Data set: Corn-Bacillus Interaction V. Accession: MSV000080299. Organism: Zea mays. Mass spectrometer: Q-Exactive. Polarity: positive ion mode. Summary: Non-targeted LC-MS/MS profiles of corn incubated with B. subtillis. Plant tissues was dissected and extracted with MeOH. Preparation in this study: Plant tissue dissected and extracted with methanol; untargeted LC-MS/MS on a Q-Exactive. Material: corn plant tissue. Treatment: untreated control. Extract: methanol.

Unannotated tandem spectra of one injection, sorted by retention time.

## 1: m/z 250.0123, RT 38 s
240.0216 53
233.1676 79
233.0959 58
233.0038 197
232.1544 185
218.9914 46
208.0314 46
207.0765 416
207.0247 999
206.0845 63
205.1004 54
205.0053 90
203.0420 46
189.0166 85
186.9916 120
182.1201 50
179.0840 63
179.0296 151
178.0891 193
166.0502 332
158.9988 59
157.0363 43
153.0184 211
150.0573 95
146.0620 46
139.0409 75
138.0551 97
136.0623 85
130.9818 92
125.0245 57
116.9675 57
110.0612 45
104.1083 54
95.0861 42
85.0770 68
84.9598 94

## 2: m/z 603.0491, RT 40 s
433.0309 52
416.0209 65
415.0186 345
401.0103 31
397.0096 41
382.9991 24
371.0293 76
357.0197 28
327.0445 33
313.0281 25
282.1573 24
281.1494 220
281.0180 47
264.0104 92
263.0073 999
262.9681 27
246.0044 54
244.9968 732
237.0284 114
230.9846 24
226.9901 63
220.0247 44
219.0178 638
205.0022 64
202.0134 26
201.0071 453
193.0408 23
186.9915 112
182.9964 63
175.0278 98
173.0122 149
168.9830 25
161.0142 24
157.0196 54
155.0016 72
88.9920 26

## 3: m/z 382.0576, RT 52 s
365.0739 33
336.0336 47
308.0361 35
300.0325 27
291.0862 211
264.0963 31
263.0915 299
259.0629 64
258.0783 36
237.0314 37
231.0474 430
220.0771 43
219.0197 41
215.1430 155
204.0777 27
203.0732 139
203.0556 325
186.0480 56
185.0422 999
184.1712 30
175.0785 31
166.0500 186
153.0564 48
152.0726 47
147.0306 46
140.0698 53
139.0596 50
139.0408 259
138.0551 415
127.0388 35
114.0309 25
111.0448 32
110.0614 128
110.0546 28
104.9490 23

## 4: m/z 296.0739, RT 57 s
279.0511 31
274.9230 24
260.0587 24
256.9112 36
250.9388 248
244.8886 39
241.0059 125
234.9049 25
232.9281 386
228.9171 33
222.9956 118
214.9205 40
210.0244 29
204.9365 90
167.0557 19
166.0523 80
165.0431 20
164.0590 97
163.0416 31
136.0619 999
134.0615 34
132.1034 86
130.0515 114
114.1483 21
95.0866 36
84.9598 210
83.0863 24
81.0706 31

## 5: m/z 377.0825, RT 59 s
377.0842 978
360.1237 58
359.0790 192
309.0873 101
296.0477 50
291.0804 36
234.9936 130
233.0306 480
219.0189 34
216.0583 46
215.0526 639
207.1148 51
199.0603 261
198.0420 134
197.0445 60
185.0216 266
181.0347 132
180.0293 999
179.1198 35
169.0279 180
163.0390 555
158.9984 54
157.1064 44
156.1018 277
155.0723 190
152.0365 144
147.0442 323
140.0702 61
140.0486 152
127.0407 164
123.0447 36
116.9867 34
98.9764 54
97.0293 34
86.0973 151
85.0294 175

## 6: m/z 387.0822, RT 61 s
327.0669 295
321.0896 65
279.0793 263
271.0746 125
243.0800 72
239.0774 69
238.0712 999
234.0417 92
225.1233 102
209.1414 106
206.0479 69
182.0844 317
179.0898 61
178.0513 83
166.0520 280
164.9644 59
163.0404 105
150.0565 83
149.0031 55
140.0355 120
138.0562 91
122.0247 91
111.9238 56
86.0972 120

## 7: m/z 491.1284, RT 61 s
491.1296 290
476.2607 29
464.2645 140
455.1175 35
441.0971 47
419.1142 202
418.1111 999
415.3656 28
403.1170 84
386.2383 26
386.0909 104
369.0800 32
368.0806 36
353.0819 31
341.0867 29
340.0790 253
331.1014 43
330.0943 386
329.0835 226
298.0735 35
285.0787 23
265.0904 149
251.0749 101
247.0795 36
192.0655 111
185.0452 23
168.0308 25
163.0405 48
162.0541 30
161.0213 517
160.0391 136
156.0781 32
155.1194 41
140.0703 25
100.0766 23
89.9605 24

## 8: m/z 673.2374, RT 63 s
206.1039 30
205.0974 307
189.0742 125
188.0708 999
188.0474 33
159.0938 27
147.0647 11
146.0602 199
144.0825 27
118.0656 20

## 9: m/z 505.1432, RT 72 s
501.0440 55
473.1253 84
462.8365 53
441.0959 81
418.1375 235
417.1272 999
386.1101 216
385.1009 774
354.0843 196
353.0818 337
335.0673 100
325.0850 100
249.1385 51
248.0560 62
209.1476 53
164.0355 71
160.0375 650
140.0699 67
117.9622 49

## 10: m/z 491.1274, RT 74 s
491.1293 451
464.2540 290
442.1011 77
441.0966 127
419.1214 223
418.1111 847
417.1345 198
404.1223 46
403.1199 166
403.0721 40
386.0925 172
385.1072 74
368.0804 194
348.1285 45
341.0877 196
340.0791 999
340.0422 73
330.1339 121
322.1479 43
312.0879 77
310.0744 40
305.9811 36
298.0756 38
294.0774 75
265.0853 234
251.0735 78
248.0566 43
247.0770 65
229.2036 47
163.0410 140
161.0233 52
160.0388 168
156.0791 167
155.1198 129
98.0971 58
84.0816 40

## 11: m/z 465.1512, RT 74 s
377.1392 64
368.2534 56
345.1137 224
331.4093 67
285.0914 93
240.0869 441
230.0850 232
226.2139 55
224.0581 121
208.0608 426
208.0466 84
196.0635 227
187.8148 53
181.0396 340
180.0681 297
168.0674 86
166.0522 341
152.0727 999
140.0696 126
139.0403 76
138.0565 237
124.0771 213
115.0317 48
75.0443 444

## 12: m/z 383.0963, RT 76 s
338.0882 208
324.0909 235
323.0871 999
323.0527 56
321.1133 56
307.8015 38
295.0954 39
279.7494 37
262.8293 33
261.0907 48
253.1222 36
232.9312 52
222.0471 30
221.0419 249
186.0478 43
185.0423 518
166.0883 67
166.0517 41
153.8128 31
140.0697 118
138.0550 221
137.0337 30
137.0237 61
136.0631 113
84.0451 35

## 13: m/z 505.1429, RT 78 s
505.1503 260
473.1234 66
441.0967 96
418.1381 178
417.1266 999
412.1897 50
409.0704 48
402.0519 48
386.1063 109
385.1008 813
353.0756 484
335.0674 66
329.1149 75
325.0830 72
307.0729 59
297.0882 82
265.7663 55
254.7480 51
248.0577 196
162.0535 66
160.0371 658
140.0695 47

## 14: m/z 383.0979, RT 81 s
355.1215 30
351.0883 30
339.0934 41
338.0927 199
337.1052 17
325.0954 15
324.0905 244
323.0872 999
323.0524 34
321.1113 25
300.1292 18
295.0950 28
279.0995 22
265.2939 14
261.0900 24
244.0625 22
235.0740 23
222.0473 23
221.0423 267
220.0624 23
210.0788 21
205.0919 22
186.0479 26
185.0422 578
166.0516 21
140.0705 19
139.0593 27
139.0407 15
138.0552 210
137.0250 26
110.0613 26
85.0298 13
83.0864 56

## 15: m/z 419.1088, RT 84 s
359.0952 728
341.0829 166
332.3347 153
331.0941 383
322.6733 150
318.1010 190
313.0857 260
303.1011 563
275.2481 218
258.0800 843
232.9303 231
232.8830 150
230.0842 183
224.0577 255
204.1042 179
201.1624 333
166.0523 835
166.0396 187
163.0412 140
150.0567 639
149.0259 166
147.0443 999
144.0820 204
140.0703 867
140.0606 133
138.0561 320
138.0463 135
136.0408 499
131.1189 146
130.0875 253
129.1403 936
124.0942 144
112.1129 325
110.0607 194
107.1101 133
86.0974 322

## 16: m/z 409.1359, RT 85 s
343.9103 55
308.3209 59
245.0679 86
244.0963 238
225.9458 54
213.0734 74
212.0672 708
193.0611 999
185.0581 132
180.0433 333
169.0630 366
166.0522 349
162.1012 63
155.0475 96
155.0358 52
150.0565 94
147.0458 60
140.0690 72
138.0567 75
125.0726 251
124.0649 67
122.1322 58
120.0818 66
109.0406 61

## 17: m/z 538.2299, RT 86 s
538.2281 494
378.0572 18
360.0424 30
334.0726 13
273.0789 23
241.0047 55
240.0220 24
222.9948 13
214.0177 21
197.0708 12
181.0513 13
153.0545 145
132.1028 17
105.1115 58
105.1054 11
104.1070 999
85.0292 14
84.9607 47

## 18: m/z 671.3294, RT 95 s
671.3304 662
636.3231 81
635.3175 294
551.2993 197
534.2885 215
533.2759 572
510.2874 99
509.2829 222
479.2375 344
478.2339 999
465.2290 237
464.2168 754
446.2125 53
436.2014 57
435.1986 236
433.1808 68
421.1804 67
418.6587 54
397.9821 59
378.1390 47
365.1242 87
364.1174 542
307.0594 301
287.0574 91
240.1259 51
208.1209 90
194.1020 358
176.0932 57
155.1196 59
153.1394 47
141.1407 47
129.1403 306
112.1133 273
110.0974 86
98.0974 397
84.0809 737

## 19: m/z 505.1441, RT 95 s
505.1430 820
473.1207 83
456.1109 317
455.1065 999
437.1030 176
427.1198 71
423.0892 53
417.1339 189
409.1064 62
368.0898 42
367.0910 329
349.0829 65
340.0850 250
329.1151 64
323.0771 89
322.0738 143
308.0572 48
240.0368 179
209.9593 38
196.0641 55
178.0522 44
166.0512 63
163.0410 47
160.0391 260
148.0397 42
144.1062 38
108.1303 34
85.0291 43

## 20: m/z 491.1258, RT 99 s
491.1268 999
464.2573 185
459.1067 274
441.0952 332
416.4923 159
403.1185 944
390.4648 147
385.1070 304
368.1765 174
353.0770 165
348.9670 154
344.0473 205
315.0641 175
298.0710 174
265.0887 192
258.0472 270
248.0552 212
219.0610 163
205.0491 182
190.9005 146
185.0465 517
182.0451 157
166.0514 275
163.0396 229
161.0233 581
160.0392 963
156.0781 167
148.0406 216
140.0694 522
129.1396 182
112.1130 187
111.1475 134
108.8676 120
84.0818 614
84.0773 148

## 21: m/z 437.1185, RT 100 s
394.0827 45
276.0926 42
275.1155 59
274.1128 167
274.0833 122
273.0805 64
273.0334 46
258.0871 94
257.0858 235
255.0187 56
234.9945 85
230.0855 42
228.1066 130
216.0771 54
215.0744 291
211.0791 85
203.0740 42
194.0484 62
182.0480 70
167.0563 92
166.0528 999
163.0419 85
150.0574 63
148.0500 45
147.0465 75
140.0472 42
139.0413 163
138.0572 621
127.0395 56
123.0460 46
122.0618 51
118.0881 62
112.0522 63
111.0457 60
110.0617 182
85.0297 153

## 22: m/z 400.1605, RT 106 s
393.0538 11
369.1255 16
355.1088 14
273.0319 14
255.0221 24
249.0314 14
231.0211 14
228.1265 19
222.0765 68
202.1075 417
196.0637 16
184.0756 14
178.0606 16
177.0548 251
176.0708 84
171.0290 26
164.0425 119
163.0391 999
162.0785 16
157.0156 20
145.0516 76
145.0286 139
140.0723 19
135.0441 37
130.0669 15
123.1169 87
117.0351 29
102.0924 14
89.0395 14
84.0817 20
81.0701 24

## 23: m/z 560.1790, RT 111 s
560.1767 40
289.0604 21
288.0579 184
287.0545 999
272.1126 20
254.1063 23
128.0706 35
110.0601 122

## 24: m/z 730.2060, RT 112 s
694.4177 62
394.1871 59
377.0891 158
348.2715 45
334.1122 44
327.0581 52
287.0581 72
262.1979 46
249.0601 104
248.0528 999
231.0141 59
147.0461 269
147.0355 55
139.1473 49
93.9730 37

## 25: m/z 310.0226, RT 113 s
296.0070 75
293.1530 13
287.0572 11
286.0237 32
277.9971 35
268.0125 60
264.9909 23
259.0359 21
258.0286 159
241.0249 19
240.0180 229
239.9960 14
222.0076 37
212.0236 35
194.0131 47
178.0527 19
177.0575 30
166.0523 15
163.0392 38
162.9937 46
147.0442 47
145.0286 27
144.9825 17
120.9809 90
120.0823 14
102.9703 225
86.0974 15
85.9640 12
84.9599 999
84.0816 12

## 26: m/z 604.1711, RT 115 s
396.0601 17
381.0988 118
380.0956 999
379.0990 41
356.1130 34
339.0860 11
336.0389 18
312.0382 19
294.0282 34
288.0593 25
287.0547 144
270.0283 19
252.0185 10
248.0529 39
218.0426 87
200.0315 11
185.0419 42
147.0441 12

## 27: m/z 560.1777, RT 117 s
560.1771 48
545.2755 13
396.0596 12
312.0375 17
296.0594 24
294.0281 24
289.0604 16
288.0580 182
287.0546 999
272.1130 24
270.0284 14
254.1023 17
196.0605 14
194.0452 25
178.0499 82
166.0499 38
163.0392 37
150.0551 16
147.0442 40
128.0708 32
127.0404 11
110.0601 130
97.0285 18
85.0285 26

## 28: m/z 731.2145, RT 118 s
212.0555 72
197.0639 30
196.0605 262
195.0484 20
194.0449 195
179.0534 99
178.0499 999
167.0536 17
166.0500 175
150.0551 103

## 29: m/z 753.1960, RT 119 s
397.1013 14
396.0898 68
382.1021 23
381.0984 193
381.0530 11
380.0954 999
231.0475 48
219.0487 14
218.0427 99
203.0550 13
194.0450 22
185.0421 111
166.0502 19

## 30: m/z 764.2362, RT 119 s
447.3464 19
312.0382 16
294.0284 20
254.0337 13
213.0589 70
212.0554 658
195.0483 115
194.0448 999
167.0534 78
166.0500 938
145.0494 16
138.0550 46
127.0389 18
123.0441 33
122.0600 23
110.0601 37
97.0284 20
95.0491 23
85.0285 47

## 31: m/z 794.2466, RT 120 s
447.3463 22
243.0691 67
242.0659 527
226.0610 11
225.0593 126
224.0555 999
213.0591 14
212.0554 118
197.0639 62
196.0605 601
195.0486 20
194.0449 194
181.0370 105
168.0658 20
167.0535 16
166.0500 179
164.0343 17
153.0545 46
137.0472 33
127.0391 10
123.0441 16
97.0285 12
85.0285 29

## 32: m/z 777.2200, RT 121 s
447.3463 18
243.0690 26
242.0659 217
225.0593 127
224.0556 942
213.0588 40
212.0555 372
197.0639 62
196.0605 577
195.0484 100
194.0449 999
182.0405 11
181.0370 123
179.0575 21
168.0658 15
167.0535 80
166.0500 894
164.0341 14
153.0546 52
151.0266 13
138.0552 44
137.0473 48
136.0395 11
125.0598 13
123.0441 44
122.0600 28
110.0601 46
95.0491 29
85.0286 18

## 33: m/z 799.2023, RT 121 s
495.0832 38
477.0704 24
428.1085 26
427.1039 199
427.0181 12
426.1008 999
409.0979 29
397.0931 26
396.0901 139
375.0287 12
296.0620 15
291.9899 19
266.9817 28
265.9744 13
249.9794 15
246.0371 27
239.9963 13
232.0511 37
231.0476 467
218.0425 36
217.0354 12
209.9846 23
203.0526 162
202.0472 12
192.0579 12
191.0553 142
190.0475 15
186.0455 58
185.0421 793
169.0468 24
166.0500 33
157.0476 14
141.0523 13
127.0367 13
113.0211 15
97.0262 13

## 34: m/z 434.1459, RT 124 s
403.1296 29
402.1195 67
370.0929 74
352.0821 42
342.0985 42
333.0602 48
315.0508 36
313.0703 31
302.0373 52
301.0336 319
287.0547 330
277.0345 34
273.0795 102
273.0437 88
272.0627 103
271.0598 257
259.0237 49
234.0761 56
224.0920 43
209.0954 45
206.0844 29
184.0687 118
183.0653 999
168.0312 54
166.0499 52
147.0442 81
138.0549 35
137.0234 305
127.0392 43
110.0613 28
109.0294 29
97.0295 29
95.0493 34
89.0599 43
85.0286 42
84.0817 29

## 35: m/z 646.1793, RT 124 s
646.1767 30
560.1746 12
414.0901 14
413.0866 79
395.0759 39
385.1394 24
367.0804 10
339.0922 11
327.0492 24
313.0360 10
299.0546 41
289.0599 17
288.0578 190
287.0546 999
254.1023 24
224.0556 26
218.1389 15
196.0633 14
166.0496 18
163.0389 23
157.1336 14
147.0440 23
140.1069 15
128.0706 40
111.0634 11
110.0601 153
89.1074 14

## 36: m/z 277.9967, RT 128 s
277.9968 67
268.0127 24
258.0283 24
248.0528 144
240.0180 39
228.0178 13
220.0583 73
212.0233 11
194.0125 14
193.0471 20
192.0633 65
166.0864 24
160.0372 20
120.9809 97
120.0809 18
102.9703 216
86.0965 312
85.9633 12
84.9598 999

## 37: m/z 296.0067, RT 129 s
296.0071 324
286.0232 13
279.0004 21
277.9967 162
274.0299 38
268.0126 42
258.0283 54
256.0194 174
246.0348 24
240.0179 79
231.0288 76
226.0398 16
222.0240 44
218.0397 16
217.0314 54
215.0224 25
209.0337 40
208.0266 26
204.0419 19
203.0348 13
201.0368 20
200.0298 86
195.0360 19
189.0365 16
166.0498 30
165.0422 30
164.0343 15
150.0550 38
136.0395 13
123.0437 12
122.0602 19
120.9809 77
102.9703 212
95.0491 25
85.9634 12
84.9598 999

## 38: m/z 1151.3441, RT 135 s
576.1716 20
432.1212 16
431.1167 205
430.1134 864
414.0901 18
413.0857 72
412.1037 57
395.0746 39
394.0926 50
386.0872 25
369.0801 99
368.0766 388
346.0638 23
345.0605 154
330.0686 53
329.0655 274
328.0543 32
327.0496 182
315.0707 168
314.0653 999
313.0337 16
311.0534 24
300.0582 37
299.0544 217
287.0547 24
232.1181 32
86.0602 254
85.0286 36

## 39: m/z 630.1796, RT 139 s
630.1801 147
600.1594 76
599.1570 408
598.1531 999
555.1382 56
554.1263 162
498.1156 20
497.1044 117
453.1061 40
452.0966 140
435.0820 24
434.0925 66
417.0755 21
416.0755 92
409.0734 81
408.0688 419
391.0706 26
390.0570 164
367.0472 40
351.0479 193
350.0354 148
349.0321 770
348.9932 28
336.0541 53
333.0370 76
322.0413 89
321.0367 530
321.0026 24
299.0587 25
287.0589 52
271.0601 196
209.0838 47
144.0673 73
140.0718 70
139.0401 20
85.0293 61

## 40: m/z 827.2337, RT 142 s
441.1194 55
440.1165 254
411.1058 46
410.1029 304
409.0981 999
380.0917 84
379.0875 367
277.0554 58
266.9821 51
260.0526 82
247.0409 37
246.0372 287
231.0475 308
230.0424 129
218.0416 61
203.0526 34
201.0369 43
200.0321 32
186.0495 105
185.0421 354
169.0472 278
168.0393 46
158.0551 68
157.0473 181
156.0394 50
141.0522 145
139.0368 31
128.0445 102
127.0366 142
125.0210 131
114.0291 45
113.0209 165
97.0261 135
96.0182 134
95.0104 117
83.0105 51
